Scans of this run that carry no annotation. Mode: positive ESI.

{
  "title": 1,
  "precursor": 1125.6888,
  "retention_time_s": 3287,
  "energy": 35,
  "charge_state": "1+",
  "peakList": {"1107.6636": 250, "1106.6129": 243, "1097.7065": 43, "1096.6484": 41, "1067.6536": 972, "1066.6788": 999, "1065.9382": 129, "1039.6316": 39, "996.5785": 73, "995.6373": 87}
}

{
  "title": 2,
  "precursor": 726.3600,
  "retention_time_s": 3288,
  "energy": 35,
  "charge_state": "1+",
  "peakList": {"709.6351": 270, "708.3777": 402, "694.2975": 304, "627.5696": 883, "614.4969": 372, "613.4075": 999, "596.6240": 555, "595.9362": 484, "564.4385": 367, "349.0741": 268}
}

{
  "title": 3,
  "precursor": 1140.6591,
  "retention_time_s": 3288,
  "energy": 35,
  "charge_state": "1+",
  "peakList": {"1122.6370": 430, "1121.6417": 326, "1082.6146": 999, "1081.5918": 881, "1053.6260": 30, "1011.4990": 47, "1010.5791": 36}
}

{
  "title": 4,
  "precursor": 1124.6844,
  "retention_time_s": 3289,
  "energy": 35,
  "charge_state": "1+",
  "peakList": {"1106.6207": 254, "1105.6475": 172, "1096.6843": 39, "1066.6403": 999, "1065.6726": 772, "1038.7561": 33, "995.6106": 57, "994.5645": 67}
}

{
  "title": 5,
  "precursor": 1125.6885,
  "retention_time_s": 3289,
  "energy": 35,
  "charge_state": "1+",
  "peakList": {"1107.6479": 219, "1106.6810": 253, "1096.5870": 42, "1067.6064": 815, "1066.7057": 999, "1066.0784": 217, "1038.7590": 35, "996.5405": 54, "995.6305": 87}
}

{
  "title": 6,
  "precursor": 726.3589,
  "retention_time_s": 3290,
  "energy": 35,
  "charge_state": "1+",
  "peakList": {"707.6575": 302, "627.4918": 320, "621.4882": 333, "613.3265": 295, "610.5914": 261, "596.6137": 999, "525.0022": 305, "523.6259": 371, "485.3506": 342, "283.0640": 245}
}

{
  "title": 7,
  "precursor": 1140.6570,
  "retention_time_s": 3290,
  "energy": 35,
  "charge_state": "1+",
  "peakList": {"1122.6145": 426, "1121.6005": 245, "1082.6384": 999, "1081.6490": 578, "1011.5994": 35, "1010.5161": 30}
}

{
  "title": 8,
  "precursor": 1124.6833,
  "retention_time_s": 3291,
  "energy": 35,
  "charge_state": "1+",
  "peakList": {"1106.6587": 255, "1105.6604": 149, "1096.7273": 51, "1066.6613": 999, "1065.6921": 679, "1038.5732": 36, "995.6077": 67, "994.5637": 61}
}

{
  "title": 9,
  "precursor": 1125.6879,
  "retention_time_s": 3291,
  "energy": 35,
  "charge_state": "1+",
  "peakList": {"1107.6296": 277, "1106.6061": 277, "1097.6531": 42, "1096.6339": 47, "1067.6250": 999, "1066.6976": 991, "1066.0732": 254, "1038.5909": 48, "996.7678": 60, "995.7964": 79}
}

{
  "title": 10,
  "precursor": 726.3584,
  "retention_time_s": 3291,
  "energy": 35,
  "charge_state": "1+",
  "peakList": {"708.1235": 712, "694.4401": 252, "690.0690": 243, "676.3701": 284, "631.5802": 190, "613.9681": 156, "613.1659": 999, "596.6165": 544, "464.5062": 278, "448.6935": 323}
}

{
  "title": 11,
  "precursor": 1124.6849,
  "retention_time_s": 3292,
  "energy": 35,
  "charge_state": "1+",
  "peakList": {"1106.6389": 237, "1105.6960": 206, "1096.7451": 36, "1066.6250": 999, "1065.6232": 770, "1038.7932": 33, "1037.7570": 34, "995.5593": 78, "994.5367": 55}
}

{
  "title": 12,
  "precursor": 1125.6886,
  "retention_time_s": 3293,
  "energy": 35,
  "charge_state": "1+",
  "peakList": {"1107.6743": 263, "1106.6338": 161, "1097.6838": 48, "1067.6399": 999, "1066.5798": 736, "1039.6650": 38, "996.6687": 69, "995.6664": 48}
}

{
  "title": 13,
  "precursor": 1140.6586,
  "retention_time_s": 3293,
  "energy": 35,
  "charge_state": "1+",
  "peakList": {"1122.6211": 443, "1121.6014": 363, "1112.6909": 33, "1111.6882": 35, "1082.5842": 999, "1081.6355": 933, "1054.6212": 37, "1053.6516": 37, "1011.5366": 40, "1010.5793": 47}
}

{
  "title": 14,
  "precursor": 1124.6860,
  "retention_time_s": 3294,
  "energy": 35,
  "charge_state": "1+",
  "peakList": {"1106.6211": 229, "1105.6967": 222, "1096.7559": 38, "1095.6224": 32, "1066.6226": 999, "1065.7020": 928, "1038.7458": 34, "1037.6136": 39, "995.5997": 62, "994.6107": 70}
}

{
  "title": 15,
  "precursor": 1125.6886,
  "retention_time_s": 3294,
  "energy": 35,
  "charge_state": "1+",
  "peakList": {"1107.6886": 280, "1106.6604": 175, "1097.7366": 46, "1067.6667": 999, "1066.6344": 827, "1039.6166": 36, "996.5845": 66, "995.5935": 49}
}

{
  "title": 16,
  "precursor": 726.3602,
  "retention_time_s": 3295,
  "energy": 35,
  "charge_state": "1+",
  "peakList": {"708.7364": 233, "708.0177": 352, "681.4898": 213, "627.4412": 349, "613.2908": 999, "596.4507": 201, "578.3270": 243, "575.2326": 203, "448.0854": 476, "338.0031": 234}
}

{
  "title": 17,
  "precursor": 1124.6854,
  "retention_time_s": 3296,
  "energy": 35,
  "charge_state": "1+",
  "peakList": {"1106.6498": 242, "1105.6733": 138, "1096.6273": 30, "1066.6135": 999, "1065.6118": 590, "1038.6642": 39, "995.6067": 70, "994.5997": 46}
}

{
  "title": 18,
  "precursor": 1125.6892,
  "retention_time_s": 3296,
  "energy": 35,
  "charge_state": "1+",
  "peakList": {"1107.6523": 280, "1106.6328": 200, "1097.6451": 34, "1096.6934": 46, "1067.6389": 980, "1066.6150": 999, "1039.6815": 42, "1038.6285": 32, "996.5868": 72, "995.6226": 80}
}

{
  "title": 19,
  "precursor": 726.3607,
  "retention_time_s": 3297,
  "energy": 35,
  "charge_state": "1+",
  "peakList": {"707.6611": 919, "627.3872": 226, "614.2390": 585, "613.3947": 999, "612.2538": 385, "596.1977": 420, "503.4678": 208, "455.2449": 149, "445.1403": 214, "387.2798": 206}
}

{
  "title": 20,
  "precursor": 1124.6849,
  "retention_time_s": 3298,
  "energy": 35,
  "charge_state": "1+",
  "peakList": {"1106.6133": 243, "1105.6135": 222, "1096.7385": 36, "1095.6267": 34, "1066.6013": 957, "1065.6249": 999, "1038.6621": 37, "1037.6797": 40, "995.7007": 69, "994.5663": 72}
}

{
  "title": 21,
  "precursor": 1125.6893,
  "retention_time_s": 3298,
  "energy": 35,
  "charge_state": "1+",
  "peakList": {"1107.6654": 142, "1106.5979": 233, "1096.6511": 34, "1067.6324": 505, "1066.6268": 999, "1038.6577": 31, "996.6530": 36, "995.6439": 72}
}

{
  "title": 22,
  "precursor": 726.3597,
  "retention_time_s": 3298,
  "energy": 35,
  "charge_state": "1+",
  "peakList": {"708.4996": 884, "640.6602": 532, "631.8997": 714, "613.6570": 402, "609.3929": 746, "596.3379": 999, "586.4016": 570, "470.5211": 634, "369.4335": 562, "341.1493": 583}
}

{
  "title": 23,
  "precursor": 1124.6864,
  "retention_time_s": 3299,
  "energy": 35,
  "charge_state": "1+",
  "peakList": {"1106.7581": 237, "1105.6545": 202, "1096.7368": 37, "1066.6381": 999, "1065.6755": 851, "1038.5518": 32, "995.6934": 67, "994.5583": 60}
}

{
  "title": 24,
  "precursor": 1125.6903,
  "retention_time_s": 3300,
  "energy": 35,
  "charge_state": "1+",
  "peakList": {"1107.7021": 263, "1106.6466": 272, "1097.6534": 45, "1096.6305": 44, "1067.6428": 999, "1066.7451": 957, "1066.1418": 287, "1038.8131": 42, "996.6196": 60, "995.6603": 72}
}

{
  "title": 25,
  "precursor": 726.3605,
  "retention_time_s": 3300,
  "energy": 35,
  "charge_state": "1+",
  "peakList": {"709.5563": 432, "708.6418": 999, "707.3320": 874, "683.3513": 519, "640.6603": 288, "613.4362": 631, "596.4809": 385, "519.3652": 425, "515.2580": 301, "469.2485": 326}
}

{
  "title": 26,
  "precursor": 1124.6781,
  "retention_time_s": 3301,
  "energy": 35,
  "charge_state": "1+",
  "peakList": {"1106.5969": 234, "1105.6494": 136, "1066.5905": 999, "1065.6040": 698, "1038.7822": 39, "995.6880": 62, "994.6919": 53}
}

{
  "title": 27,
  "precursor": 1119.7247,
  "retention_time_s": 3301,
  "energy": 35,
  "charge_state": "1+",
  "peakList": {"1091.8186": 999, "920.6289": 402, "567.3811": 483}
}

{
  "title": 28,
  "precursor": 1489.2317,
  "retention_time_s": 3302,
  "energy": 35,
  "peakList": {"825.7437": 999}
}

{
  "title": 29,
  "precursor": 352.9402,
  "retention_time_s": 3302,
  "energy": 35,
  "peakList": {"338.1826": 999, "335.2551": 246, "326.0684": 102, "324.1474": 482, "321.1947": 201, "320.1458": 65, "311.9550": 74, "307.9799": 198, "248.0612": 65, "243.2814": 95}
}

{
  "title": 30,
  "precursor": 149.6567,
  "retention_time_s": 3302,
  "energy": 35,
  "peakList": {"133.1084": 999, "121.0726": 810, "107.9017": 879, "93.1235": 86, "66.9192": 116}
}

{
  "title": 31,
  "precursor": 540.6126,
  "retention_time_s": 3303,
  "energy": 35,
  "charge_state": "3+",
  "peakList": {"1194.9081": 54, "1066.9945": 33, "1004.2964": 54, "736.7946": 999, "680.3456": 187, "532.1732": 184, "509.7544": 343, "472.0981": 225, "257.4375": 85}
}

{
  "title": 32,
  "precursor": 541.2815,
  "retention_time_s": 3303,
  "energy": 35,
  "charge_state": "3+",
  "peakList": {"736.9364": 999, "736.3253": 185, "680.3915": 49, "525.9668": 78, "509.9477": 111, "497.9033": 62, "491.4483": 165}
}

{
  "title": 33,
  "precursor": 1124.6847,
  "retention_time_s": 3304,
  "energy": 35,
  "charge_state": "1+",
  "peakList": {"1106.6960": 277, "1105.6608": 206, "1096.7012": 45, "1095.8115": 35, "1066.6392": 999, "1065.6904": 964, "1038.6882": 43, "1037.6244": 33, "995.6544": 76, "994.5466": 79}
}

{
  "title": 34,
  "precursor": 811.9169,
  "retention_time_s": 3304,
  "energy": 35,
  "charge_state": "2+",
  "peakList": {"1165.5559": 219, "1164.5118": 96, "802.1800": 106, "788.5784": 248, "737.5281": 447, "736.7975": 999, "722.9708": 172, "681.0551": 191, "680.2746": 442, "666.4279": 146}
}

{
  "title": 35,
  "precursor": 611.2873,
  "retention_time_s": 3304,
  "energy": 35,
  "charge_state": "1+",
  "peakList": {"578.2679": 299, "450.1865": 234, "449.1914": 999, "448.2256": 408, "437.1995": 128, "399.2815": 229, "398.2614": 954, "397.2912": 394, "366.2801": 131, "195.0148": 124}
}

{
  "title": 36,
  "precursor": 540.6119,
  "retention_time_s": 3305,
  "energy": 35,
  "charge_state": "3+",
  "peakList": {"1359.9281": 204, "967.5071": 76, "737.3325": 83, "736.5925": 999, "680.6465": 89, "583.6606": 74, "525.5013": 71, "513.7602": 146, "512.1381": 73, "363.5814": 92}
}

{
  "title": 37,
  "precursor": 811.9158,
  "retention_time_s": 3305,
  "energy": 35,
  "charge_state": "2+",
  "peakList": {"1165.5718": 142, "793.6343": 99, "789.1354": 107, "788.3532": 176, "737.5693": 325, "736.8530": 999, "723.0836": 124, "681.0268": 179, "680.2856": 425, "666.2523": 118}
}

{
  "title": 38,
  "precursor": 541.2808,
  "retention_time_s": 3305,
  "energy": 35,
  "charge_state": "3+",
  "peakList": {"737.4308": 183, "736.7399": 999, "680.2342": 54, "526.0673": 57, "509.9982": 85, "491.5035": 119}
}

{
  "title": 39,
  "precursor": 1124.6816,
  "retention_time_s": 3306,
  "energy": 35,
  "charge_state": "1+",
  "peakList": {"1106.6399": 249, "1105.6431": 230, "1095.6304": 41, "1066.6437": 933, "1065.6958": 999, "1038.6689": 41, "1037.6063": 34, "995.6112": 63, "994.5820": 78}
}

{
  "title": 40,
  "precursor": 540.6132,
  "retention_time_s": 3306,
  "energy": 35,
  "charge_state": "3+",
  "peakList": {"1148.3857": 96, "738.7310": 110, "736.5444": 999, "582.5975": 129, "523.1038": 322, "469.2559": 159, "456.1052": 68, "449.2119": 230, "404.8820": 282, "313.8692": 111}
}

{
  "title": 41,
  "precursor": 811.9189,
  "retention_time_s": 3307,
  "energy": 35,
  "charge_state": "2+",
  "peakList": {"1166.5664": 150, "1165.5405": 180, "788.9883": 257, "738.0615": 305, "737.3322": 999, "736.6848": 758, "723.4311": 137, "680.9766": 520, "680.2537": 358, "666.7125": 172}
}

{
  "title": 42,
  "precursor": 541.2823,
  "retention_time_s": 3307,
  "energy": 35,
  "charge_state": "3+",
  "peakList": {"737.3882": 252, "736.7626": 999, "680.0348": 35, "525.8996": 64, "509.9925": 127, "491.5842": 107}
}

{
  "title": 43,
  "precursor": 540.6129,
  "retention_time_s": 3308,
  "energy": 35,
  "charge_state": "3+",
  "peakList": {"937.5803": 233, "839.4081": 165, "736.9698": 536, "736.3157": 999, "670.6274": 385, "555.4374": 392, "523.3110": 509, "461.9120": 146, "398.0695": 291, "364.3378": 211}
}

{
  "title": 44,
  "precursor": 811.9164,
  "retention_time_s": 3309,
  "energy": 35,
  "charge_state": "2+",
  "peakList": {"1165.5603": 207, "1164.5570": 82, "802.1982": 79, "788.5301": 245, "737.5160": 406, "736.7937": 999, "723.1422": 156, "681.0574": 220, "680.2792": 479, "666.3110": 149}
}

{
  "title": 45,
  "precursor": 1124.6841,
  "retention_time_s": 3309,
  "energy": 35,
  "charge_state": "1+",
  "peakList": {"1106.6230": 239, "1105.6191": 235, "1096.6626": 34, "1095.6486": 35, "1066.6462": 972, "1065.6633": 999, "1038.6689": 31, "1037.6998": 33, "995.7345": 69, "994.5948": 77}
}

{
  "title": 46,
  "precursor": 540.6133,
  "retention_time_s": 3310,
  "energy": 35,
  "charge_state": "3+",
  "peakList": {"932.3025": 497, "736.3752": 999, "609.3159": 235, "526.5600": 516, "512.4134": 559, "367.1628": 426, "348.8104": 238, "301.8972": 392, "252.2181": 309, "160.3985": 348}
}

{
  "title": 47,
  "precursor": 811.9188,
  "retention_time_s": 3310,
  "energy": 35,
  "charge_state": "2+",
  "peakList": {"1166.5476": 84, "1165.5508": 177, "1066.5474": 85, "794.0928": 88, "788.5705": 274, "737.5153": 442, "736.8063": 999, "722.8895": 114, "680.3954": 628, "666.6279": 115}
}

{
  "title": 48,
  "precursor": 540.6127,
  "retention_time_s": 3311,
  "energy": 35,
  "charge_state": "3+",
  "peakList": {"801.4566": 144, "736.6194": 999, "680.1666": 152, "679.0486": 168, "626.5479": 155, "491.0947": 154, "488.1749": 185, "482.0386": 272, "471.9953": 177, "276.6029": 239}
}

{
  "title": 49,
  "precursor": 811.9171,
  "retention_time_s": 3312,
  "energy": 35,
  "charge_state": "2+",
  "peakList": {"1166.5718": 77, "1165.4869": 113, "789.1588": 129, "788.3840": 108, "737.9179": 127, "737.0190": 999, "723.3662": 70, "680.9504": 255, "680.2190": 263, "666.6516": 144}
}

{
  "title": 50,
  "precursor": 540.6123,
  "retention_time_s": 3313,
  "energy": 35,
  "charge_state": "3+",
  "peakList": {"920.8743": 781, "736.6622": 999, "582.9686": 828, "527.2560": 764, "523.2062": 799, "512.5724": 577, "439.0394": 434, "396.7124": 584, "364.3936": 458, "295.2105": 396}
}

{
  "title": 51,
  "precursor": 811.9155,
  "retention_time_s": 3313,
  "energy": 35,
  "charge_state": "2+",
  "peakList": {"1222.5837": 83, "1165.5853": 210, "794.0035": 81, "788.5624": 281, "737.5067": 414, "736.8099": 999, "722.8571": 120, "680.5621": 523, "679.9489": 156, "666.3018": 131}
}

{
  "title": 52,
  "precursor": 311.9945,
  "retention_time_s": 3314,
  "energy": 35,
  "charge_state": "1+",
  "peakList": {"284.1012": 999, "283.2451": 209, "269.9066": 607, "248.0951": 357, "247.0831": 185, "246.0892": 643, "211.1044": 70, "210.0850": 61, "206.0672": 104, "203.9220": 220}
}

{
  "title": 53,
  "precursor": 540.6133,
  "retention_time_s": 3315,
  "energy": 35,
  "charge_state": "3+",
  "peakList": {"1129.6027": 169, "736.3856": 268, "529.2039": 999, "522.5162": 125, "509.8204": 448, "509.0895": 240, "498.2079": 418, "437.2528": 189, "399.2869": 224, "341.1753": 235}
}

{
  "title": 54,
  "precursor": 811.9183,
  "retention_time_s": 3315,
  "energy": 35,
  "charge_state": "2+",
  "peakList": {"1222.6116": 103, "1166.5100": 190, "1165.5266": 204, "788.7003": 262, "737.5823": 922, "736.8218": 999, "723.4869": 139, "681.0082": 564, "680.2391": 368, "666.5136": 243}
}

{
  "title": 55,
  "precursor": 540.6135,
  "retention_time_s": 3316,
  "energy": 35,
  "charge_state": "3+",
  "peakList": {"831.6709": 821, "578.3315": 999, "572.5696": 477, "523.2238": 807, "485.5458": 793, "480.5870": 980, "416.5483": 808, "369.1447": 549, "352.1931": 496, "276.1788": 655}
}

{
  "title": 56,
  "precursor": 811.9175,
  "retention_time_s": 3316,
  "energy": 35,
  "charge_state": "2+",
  "peakList": {"1166.5889": 95, "1165.5344": 176, "793.6811": 100, "789.0805": 131, "788.3311": 166, "737.5092": 503, "736.7982": 999, "723.0925": 155, "680.4382": 658, "666.2425": 108}
}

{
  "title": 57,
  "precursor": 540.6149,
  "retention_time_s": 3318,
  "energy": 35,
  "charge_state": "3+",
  "peakList": {"794.8082": 256, "736.3312": 999, "728.2133": 758, "523.0600": 200, "509.1126": 341, "489.4470": 953, "460.2952": 295, "405.8361": 369, "396.3188": 582, "287.1522": 365}
}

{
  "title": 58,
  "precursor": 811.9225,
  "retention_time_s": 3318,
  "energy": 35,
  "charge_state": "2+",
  "peakList": {"1166.6449": 86, "1165.6588": 142, "788.7151": 187, "737.9731": 199, "737.0519": 999, "722.7571": 100, "680.9738": 360, "680.1817": 187, "666.9619": 72, "666.1299": 95}
}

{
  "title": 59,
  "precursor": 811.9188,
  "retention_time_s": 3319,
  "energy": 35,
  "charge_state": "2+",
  "peakList": {"1166.6650": 81, "1165.6107": 138, "793.7382": 81, "789.2274": 133, "788.4876": 120, "737.9598": 194, "737.0285": 999, "723.1047": 112, "680.4620": 578, "666.5551": 100}
}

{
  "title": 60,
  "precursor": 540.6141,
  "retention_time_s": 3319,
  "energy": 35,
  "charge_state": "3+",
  "peakList": {"680.3718": 624, "657.4826": 556, "583.3046": 315, "525.4756": 999, "522.5174": 431, "512.4468": 513, "489.7300": 425, "485.2677": 450, "423.7262": 289, "360.4650": 464}
}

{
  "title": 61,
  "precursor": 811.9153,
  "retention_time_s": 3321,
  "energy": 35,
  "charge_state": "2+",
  "peakList": {"1165.5557": 191, "794.1773": 92, "789.0710": 97, "788.4082": 181, "737.5228": 433, "736.8059": 999, "722.9083": 125, "680.9905": 252, "680.2231": 427, "666.4876": 170}
}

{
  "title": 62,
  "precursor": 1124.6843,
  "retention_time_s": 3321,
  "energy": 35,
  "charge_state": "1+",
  "peakList": {"1106.6365": 255, "1105.6151": 198, "1096.7515": 34, "1095.6266": 33, "1066.6392": 999, "1065.7010": 857, "1038.6476": 49, "995.6815": 77, "994.6083": 67}
}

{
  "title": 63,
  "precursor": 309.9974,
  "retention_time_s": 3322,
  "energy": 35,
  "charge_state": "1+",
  "peakList": {"281.9807": 999, "267.9543": 529, "247.1869": 75, "246.0919": 562, "245.2393": 51, "244.0673": 304, "209.1107": 56, "208.0777": 73, "204.0201": 191, "202.0761": 80}
}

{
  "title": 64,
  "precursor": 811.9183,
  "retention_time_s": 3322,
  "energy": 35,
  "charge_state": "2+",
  "peakList": {"1166.5356": 181, "1165.6176": 129, "793.8857": 125, "788.7101": 191, "737.4785": 999, "736.7257": 517, "680.9497": 461, "680.1835": 379, "666.8965": 121, "666.0817": 108}
}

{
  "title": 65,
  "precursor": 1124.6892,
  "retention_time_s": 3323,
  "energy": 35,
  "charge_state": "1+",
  "peakList": {"1106.6450": 257, "1105.6528": 188, "1096.7837": 34, "1066.6477": 999, "1065.6736": 928, "1038.6533": 34, "1037.6567": 33, "995.6377": 62, "994.6946": 54, "863.6173": 32}
}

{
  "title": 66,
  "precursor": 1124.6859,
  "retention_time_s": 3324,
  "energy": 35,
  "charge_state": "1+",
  "peakList": {"1106.7134": 229, "1105.6876": 229, "1096.7070": 39, "1095.5933": 34, "1066.6378": 903, "1065.6687": 999, "1038.6586": 34, "1037.5983": 32, "995.6450": 70, "994.5994": 82}
}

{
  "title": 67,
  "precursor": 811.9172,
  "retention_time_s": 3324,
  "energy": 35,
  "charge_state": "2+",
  "peakList": {"1165.5767": 197, "1164.5479": 81, "794.1406": 89, "788.5285": 220, "737.5225": 440, "736.7979": 999, "723.0195": 141, "681.0502": 203, "680.2677": 400, "666.5895": 125}
}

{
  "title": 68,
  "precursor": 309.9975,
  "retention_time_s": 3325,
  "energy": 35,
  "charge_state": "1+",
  "peakList": {"281.9844": 999, "267.9212": 564, "247.1860": 73, "245.9742": 633, "244.0524": 242, "240.0083": 48, "209.0556": 58, "204.0471": 194, "202.0756": 68, "177.0367": 60}
}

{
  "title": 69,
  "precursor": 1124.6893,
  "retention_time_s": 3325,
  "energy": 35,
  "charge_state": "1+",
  "peakList": {"1106.6501": 217, "1105.6804": 189, "1096.7440": 36, "1066.6311": 999, "1065.6437": 826, "1038.6514": 31, "1037.6860": 37, "995.6288": 67, "994.5660": 56}
}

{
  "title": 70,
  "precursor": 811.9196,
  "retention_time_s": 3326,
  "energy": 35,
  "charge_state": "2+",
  "peakList": {"1165.6132": 145, "1164.7405": 93, "793.7068": 96, "788.4039": 155, "737.0698": 999, "736.4525": 190, "722.8077": 103, "680.6495": 428, "680.0383": 171, "666.2980": 104}
}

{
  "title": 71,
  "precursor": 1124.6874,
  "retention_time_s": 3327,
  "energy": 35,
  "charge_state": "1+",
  "peakList": {"1106.6444": 257, "1105.6469": 184, "1096.6582": 36, "1066.6292": 999, "1065.6116": 828, "1038.7133": 37, "995.6542": 72, "994.5848": 66}
}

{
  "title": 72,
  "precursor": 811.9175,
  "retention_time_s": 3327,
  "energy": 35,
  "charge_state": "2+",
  "peakList": {"1166.5791": 88, "1165.5491": 189, "794.0908": 118, "788.5874": 264, "737.5013": 518, "736.8148": 999, "722.8595": 142, "681.0507": 235, "680.2584": 508, "666.2375": 134}
}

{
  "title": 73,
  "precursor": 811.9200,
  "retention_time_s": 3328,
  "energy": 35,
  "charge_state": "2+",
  "peakList": {"1166.5793": 72, "1165.5906": 132, "793.8443": 89, "789.0428": 102, "788.3474": 108, "737.9337": 109, "736.9994": 999, "681.0406": 180, "680.2447": 332, "666.3080": 72}
}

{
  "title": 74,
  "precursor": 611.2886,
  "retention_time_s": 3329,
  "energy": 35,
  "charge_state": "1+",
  "peakList": {"578.2623": 324, "450.1881": 173, "449.2125": 999, "448.2043": 434, "437.2167": 117, "399.2300": 139, "398.2581": 945, "397.2417": 423, "366.2145": 123, "195.1129": 139}
}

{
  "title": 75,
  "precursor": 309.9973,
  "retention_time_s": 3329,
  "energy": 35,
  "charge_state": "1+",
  "peakList": {"281.9844": 999, "267.9139": 479, "247.0985": 77, "246.0474": 541, "245.0866": 66, "244.0429": 306, "209.1045": 53, "204.0907": 156, "202.0384": 80, "177.0857": 47}
}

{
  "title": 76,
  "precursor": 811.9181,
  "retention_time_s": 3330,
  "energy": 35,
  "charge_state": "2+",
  "peakList": {"1166.5641": 67, "1165.5459": 145, "794.1343": 82, "789.0112": 88, "788.3822": 107, "737.9485": 114, "737.0056": 999, "722.8162": 84, "680.4396": 481, "666.2813": 79}
}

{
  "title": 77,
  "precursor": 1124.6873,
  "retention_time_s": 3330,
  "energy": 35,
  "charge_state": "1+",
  "peakList": {"1106.6404": 218, "1105.6730": 240, "1096.7616": 35, "1095.6075": 35, "1066.6360": 895, "1065.6537": 999, "1038.6461": 38, "995.6588": 58, "994.5789": 74}
}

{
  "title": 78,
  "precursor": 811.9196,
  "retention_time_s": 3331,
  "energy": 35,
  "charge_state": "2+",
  "peakList": {"1165.5422": 213, "802.2160": 96, "793.5967": 102, "788.5740": 293, "737.5204": 569, "736.7845": 999, "722.9721": 170, "681.0559": 271, "680.2564": 500, "666.6391": 129}
}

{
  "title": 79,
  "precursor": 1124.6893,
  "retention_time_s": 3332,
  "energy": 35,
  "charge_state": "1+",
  "peakList": {"1106.6650": 247, "1105.6589": 193, "1096.6564": 37, "1066.6438": 999, "1065.6982": 841, "1038.6926": 39, "995.6317": 68, "994.5688": 59}
}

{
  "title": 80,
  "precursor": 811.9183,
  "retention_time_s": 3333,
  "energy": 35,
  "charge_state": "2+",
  "peakList": {"1222.6333": 96, "1165.5918": 197, "789.0966": 104, "788.3423": 156, "737.5168": 470, "736.8185": 999, "722.9929": 171, "680.8973": 157, "680.2408": 503, "666.2198": 125}
}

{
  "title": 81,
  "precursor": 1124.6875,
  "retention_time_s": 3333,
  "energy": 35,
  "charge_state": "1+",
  "peakList": {"1106.6560": 253, "1105.6418": 168, "1096.6401": 44, "1066.6338": 999, "1065.7047": 720, "1038.7773": 39, "995.6106": 68, "994.6282": 50}
}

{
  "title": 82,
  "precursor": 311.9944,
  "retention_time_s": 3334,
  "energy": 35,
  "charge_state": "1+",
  "peakList": {"284.0371": 999, "283.2094": 164, "269.9329": 513, "248.0311": 310, "247.0976": 159, "246.0642": 633, "211.1006": 59, "206.0509": 99, "204.0611": 190, "177.0496": 67}
}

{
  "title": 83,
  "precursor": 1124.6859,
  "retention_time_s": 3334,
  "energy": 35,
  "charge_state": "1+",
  "peakList": {"1106.6023": 256, "1105.6318": 213, "1096.6212": 40, "1066.6372": 999, "1065.6174": 893, "1038.6444": 49, "1037.6355": 33, "995.5625": 68, "994.5819": 71}
}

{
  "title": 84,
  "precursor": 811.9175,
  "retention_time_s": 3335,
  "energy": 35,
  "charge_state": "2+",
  "peakList": {"1222.5933": 84, "1165.5962": 210, "793.7106": 103, "788.5512": 238, "737.4924": 447, "736.8295": 999, "722.8044": 109, "681.0376": 174, "680.2548": 494, "666.5508": 154}
}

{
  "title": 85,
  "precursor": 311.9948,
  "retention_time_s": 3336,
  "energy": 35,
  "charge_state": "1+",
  "peakList": {"284.0303": 999, "283.1571": 141, "269.9839": 564, "248.0822": 344, "247.1122": 173, "246.0626": 639, "210.0828": 59, "206.0210": 92, "204.1075": 175, "176.9794": 57}
}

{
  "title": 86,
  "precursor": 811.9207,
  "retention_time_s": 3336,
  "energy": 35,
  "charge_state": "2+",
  "peakList": {"1165.6104": 192, "1164.5636": 82, "1066.5225": 88, "793.7464": 129, "788.5705": 259, "737.5206": 508, "736.8110": 999, "723.0632": 175, "680.4248": 648, "666.5159": 144}
}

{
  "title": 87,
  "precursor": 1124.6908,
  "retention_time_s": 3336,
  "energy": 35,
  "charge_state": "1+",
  "peakList": {"1106.6265": 261, "1105.6573": 154, "1096.6748": 44, "1066.6443": 999, "1065.6575": 706, "1038.6414": 33, "995.6155": 77, "994.5708": 59}
}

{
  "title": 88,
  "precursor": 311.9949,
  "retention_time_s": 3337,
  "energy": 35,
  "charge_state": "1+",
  "peakList": {"284.0194": 999, "283.2002": 202, "270.0471": 501, "269.1664": 67, "248.1312": 329, "247.1036": 167, "246.0842": 593, "211.1474": 65, "206.0518": 97, "203.9977": 162}
}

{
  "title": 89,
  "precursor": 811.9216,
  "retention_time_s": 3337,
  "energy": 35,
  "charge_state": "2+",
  "peakList": {"1165.5591": 202, "802.2556": 100, "793.6257": 118, "788.5643": 240, "737.5237": 494, "736.8099": 999, "722.7816": 120, "681.0077": 207, "680.2593": 459, "666.2993": 141}
}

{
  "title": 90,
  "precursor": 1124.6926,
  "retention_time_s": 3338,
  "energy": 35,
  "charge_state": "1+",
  "peakList": {"1106.6592": 218, "1105.6958": 181, "1096.5835": 48, "1066.5995": 999, "1065.6349": 660, "1038.7349": 35, "995.7111": 67, "994.6206": 50}
}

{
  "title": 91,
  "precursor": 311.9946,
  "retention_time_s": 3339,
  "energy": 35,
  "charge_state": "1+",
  "peakList": {"284.0174": 999, "283.2156": 229, "269.9097": 516, "269.2500": 82, "248.0507": 348, "247.0885": 171, "246.1053": 576, "211.1361": 69, "205.9943": 98, "204.0524": 189}
}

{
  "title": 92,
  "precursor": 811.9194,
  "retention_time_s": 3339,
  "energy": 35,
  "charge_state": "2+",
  "peakList": {"1165.6232": 115, "1164.6317": 72, "793.6789": 71, "789.0669": 88, "788.3632": 120, "736.9451": 999, "722.8270": 85, "680.9998": 172, "680.2230": 318, "666.2584": 103}
}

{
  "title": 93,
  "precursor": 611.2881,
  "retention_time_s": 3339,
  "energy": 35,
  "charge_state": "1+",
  "peakList": {"578.3235": 294, "450.2618": 206, "449.2211": 997, "448.2361": 417, "437.1679": 122, "399.2848": 171, "398.2211": 999, "397.2507": 459, "366.2368": 106, "195.0751": 140}
}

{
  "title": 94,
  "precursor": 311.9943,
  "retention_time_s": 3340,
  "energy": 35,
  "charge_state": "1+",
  "peakList": {"283.9849": 999, "282.8900": 76, "269.9933": 574, "248.0626": 299, "247.1921": 129, "246.0190": 677, "211.1032": 77, "206.0802": 102, "204.0573": 204, "177.0273": 71}
}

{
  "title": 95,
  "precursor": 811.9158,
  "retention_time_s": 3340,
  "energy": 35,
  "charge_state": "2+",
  "peakList": {"1166.6265": 79, "1165.6245": 125, "1164.7229": 78, "788.6460": 182, "737.9526": 119, "737.0314": 999, "722.8094": 84, "680.9664": 220, "680.2051": 294, "666.2543": 77}
}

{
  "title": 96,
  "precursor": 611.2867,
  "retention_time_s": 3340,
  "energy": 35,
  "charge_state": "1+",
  "peakList": {"578.3027": 296, "450.2894": 224, "449.2398": 959, "448.2512": 420, "437.2445": 123, "399.2934": 145, "398.2742": 999, "397.2525": 391, "366.2589": 112, "195.1260": 137}
}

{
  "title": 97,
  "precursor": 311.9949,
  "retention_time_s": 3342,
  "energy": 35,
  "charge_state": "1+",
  "peakList": {"284.0330": 999, "283.3302": 79, "270.0073": 487, "248.0637": 312, "247.0822": 105, "246.0655": 631, "210.1803": 60, "205.9460": 151, "204.0711": 227, "176.9346": 68}
}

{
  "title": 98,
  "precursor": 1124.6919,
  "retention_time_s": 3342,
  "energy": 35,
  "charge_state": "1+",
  "peakList": {"1106.6184": 262, "1105.6707": 148, "1096.6920": 38, "1066.6069": 999, "1065.6440": 661, "1038.6639": 41, "995.6238": 66, "994.5702": 51}
}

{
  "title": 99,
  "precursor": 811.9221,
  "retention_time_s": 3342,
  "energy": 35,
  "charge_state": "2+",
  "peakList": {"1165.5781": 221, "793.7433": 113, "789.1249": 106, "788.3449": 213, "737.4232": 374, "736.7729": 999, "722.8198": 123, "681.0735": 243, "680.2326": 453, "666.2880": 122}
}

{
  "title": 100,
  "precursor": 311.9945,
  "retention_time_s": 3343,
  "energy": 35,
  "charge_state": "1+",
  "peakList": {"283.9789": 999, "283.0162": 107, "269.8823": 552, "248.0481": 331, "247.1015": 169, "246.0561": 578, "245.2907": 65, "210.0954": 72, "206.0553": 79, "203.9762": 194}
}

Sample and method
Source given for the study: Brassica oleracea var. capitata
Mass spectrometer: LTQ-FT (Thermo Fisher Scientific)
Sample: organism: Brassica oleracea var. capitata; cultivar: Kinkei201gou; tissue: leaf
Data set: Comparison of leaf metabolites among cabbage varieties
